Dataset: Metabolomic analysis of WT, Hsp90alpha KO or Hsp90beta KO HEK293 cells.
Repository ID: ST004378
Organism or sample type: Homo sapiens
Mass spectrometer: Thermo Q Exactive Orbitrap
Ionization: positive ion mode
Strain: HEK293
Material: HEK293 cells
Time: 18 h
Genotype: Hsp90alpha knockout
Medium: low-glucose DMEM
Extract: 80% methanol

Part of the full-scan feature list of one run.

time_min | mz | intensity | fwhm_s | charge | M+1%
11.03 | 71.073 | 2.0e5 | 19 | - | -
11.03 | 677.475 | 1.9e5 | 11 | - | -
11.03 | 80.973 | 1.5e5 | 9 | - | -
11.03 | 84.178 | 1.5e5 | 11 | - | -
11.03 | 144.937 | 6.9e4 | 11 | - | -
11.04 | 857.288 | 3.4e5 | 6 | - | -
11.04 | 522.173 | 2.3e5 | 8 | - | -
11.04 | 765.754 | 1.1e5 | 7 | - | -
11.04 | 540.023 | 9.9e4 | 13 | - | -
11.08 | 184.127 | 2.2e5 | 19 | - | -
11.08 | 827.763 | 2.1e5 | 6 | - | -
11.08 | 184.121 | 2.0e5 | 6 | - | -
11.08 | 828.265 | 9.4e4 | 8 | - | -
11.08 | 110.676 | 7.3e4 | 6 | - | -
11.10 | 207.059 | 1.5e5 | 11 | - | -
11.10 | 122.256 | 8.6e4 | 6 | - | -
11.10 | 79.779 | 6.3e4 | 5 | - | -
11.10 | 736.229 | 5.7e4 | 8 | - | -
11.12 | 184.033 | 1.5e5 | 8 | - | -
11.12 | 183.732 | 1.4e5 | 24 | - | -
11.14 | 76.021 | 1.9e5 | 11 | - | -
11.14 | 820.221 | 1.4e5 | 5 | - | -
11.14 | 309.925 | 1.2e5 | 12 | - | -
11.16 | 463.125 | 2.6e5 | 15 | - | -
11.16 | 889.772 | 2.5e5 | 7 | - | -
11.16 | 77.021 | 1.6e5 | 13 | - | -
11.16 | 696.203 | 1.6e5 | 13 | - | -
11.16 | 146.980 | 5.7e4 | 8 | - | -
11.18 | 84.064 | 1.8e5 | 14 | - | -
11.18 | 922.256 | 1.1e5 | 8 | - | -
11.20 | 235.022 | 2.2e5 | 5 | - | -
11.20 | 186.052 | 1.5e5 | 9 | - | -
11.22 | 184.048 | 1.5e5 | 8 | - | -
11.22 | 246.116 | 5.5e4 | 7 | - | -
11.24 | 637.156 | 3.1e5 | 12 | - | -
11.24 | 331.126 | 1.9e5 | 5 | - | -
11.24 | 137.071 | 6.1e4 | 11 | - | -
11.26 | 189.087 | 2.7e5 | 18 | - | -
11.26 | 134.063 | 2.3e5 | 5 | - | -
11.26 | 148.075 | 2.1e5 | 13 | - | -
11.26 | 130.044 | 1.6e5 | 14 | - | -
11.26 | 429.056 | 8.4e4 | 15 | - | -
11.26 | 101.071 | 6.6e4 | 12 | - | -
11.26 | 117.066 | 5.5e4 | 15 | - | -
11.28 | 233.059 | 2.9e5 | 20 | - | -
11.28 | 151.064 | 2.7e5 | 11 | - | -
11.28 | 778.224 | 2.1e5 | 5 | - | -
11.28 | 86.353 | 1.3e5 | 7 | - | -
11.28 | 75.031 | 1.3e5 | 7 | - | -
11.28 | 405.197 | 7.2e4 | 15 | - | -
11.28 | 369.118 | 7.0e4 | 8 | - | -
11.30 | 134.063 | 3.4e5 | 6 | - | -
11.30 | 172.060 | 3.1e5 | 14 | - | -
11.30 | 90.091 | 2.8e5 | 44 | - | -
11.30 | 98.984 | 2.1e5 | 8 | - | -
11.32 | 235.372 | 2.1e5 | 7 | - | -
11.32 | 91.324 | 1.4e5 | 7 | - | -
11.32 | 184.317 | 1.4e5 | 9 | - | -
11.32 | 869.911 | 1.2e5 | 7 | - | -
11.32 | 310.464 | 1.1e5 | 7 | - | -
11.32 | 133.040 | 7.7e4 | 7 | - | -
11.32 | 148.308 | 7.2e4 | 14 | - | -
11.34 | 276.084 | 3.3e5 | 15 | - | -
11.34 | 252.107 | 2.5e5 | 12 | - | -
11.34 | 279.129 | 2.3e5 | 14 | - | -
11.34 | 101.751 | 1.7e5 | 7 | - | -
11.34 | 170.088 | 1.5e5 | 5 | - | -
11.34 | 399.144 | 1.5e5 | 18 | - | -
11.34 | 184.045 | 1.5e5 | 6 | - | -
11.34 | 617.139 | 1.5e5 | 16 | - | -
11.34 | 116.107 | 1.4e5 | 377 | - | -
11.34 | 146.093 | 1.3e5 | 6 | - | -
11.34 | 102.892 | 7.0e4 | 6 | - | -
11.34 | 643.818 | 6.0e4 | 7 | - | -
11.36 | 293.091 | 2.8e5 | 14 | - | -
11.36 | 353.108 | 1.9e5 | 19 | - | -
11.36 | 89.071 | 1.9e5 | 375 | - | -
11.36 | 130.056 | 1.7e5 | 14 | - | -
11.36 | 276.119 | 1.5e5 | 12 | - | -
11.36 | 297.120 | 1.4e5 | 14 | - | -
11.36 | 168.032 | 1.3e5 | 12 | - | -
11.36 | 85.028 | 1.2e5 | 9 | - | -
11.36 | 440.144 | 1.2e5 | 12 | - | -
11.38 | 310.056 | 3.1e5 | 18 | - | -
11.38 | 131.047 | 2.0e5 | 13 | - | -
11.38 | 103.086 | 1.7e5 | 58 | - | -
11.38 | 347.167 | 9.2e4 | 7 | - | -
11.38 | 888.244 | 5.5e4 | 7 | - | -
11.40 | 499.142 | 3.4e5 | 19 | - | -
11.40 | 270.064 | 2.0e5 | 13 | - | -
11.40 | 170.039 | 1.6e5 | 9 | - | -
11.40 | 784.243 | 1.4e5 | 13 | - | -
11.40 | 728.214 | 1.3e5 | 9 | - | -
11.40 | 141.066 | 9.0e4 | 8 | - | -
11.40 | 764.226 | 8.7e4 | 7 | - | -
11.40 | 126.066 | 8.6e4 | 4 | - | -
11.40 | 587.181 | 3.8e4 | 7 | - | -
11.42 | 306.075 | 1.7e5 | 26 | - | -
11.42 | 290.079 | 8.6e4 | 11 | - | -
11.42 | 154.097 | 8.6e4 | 19 | - | -
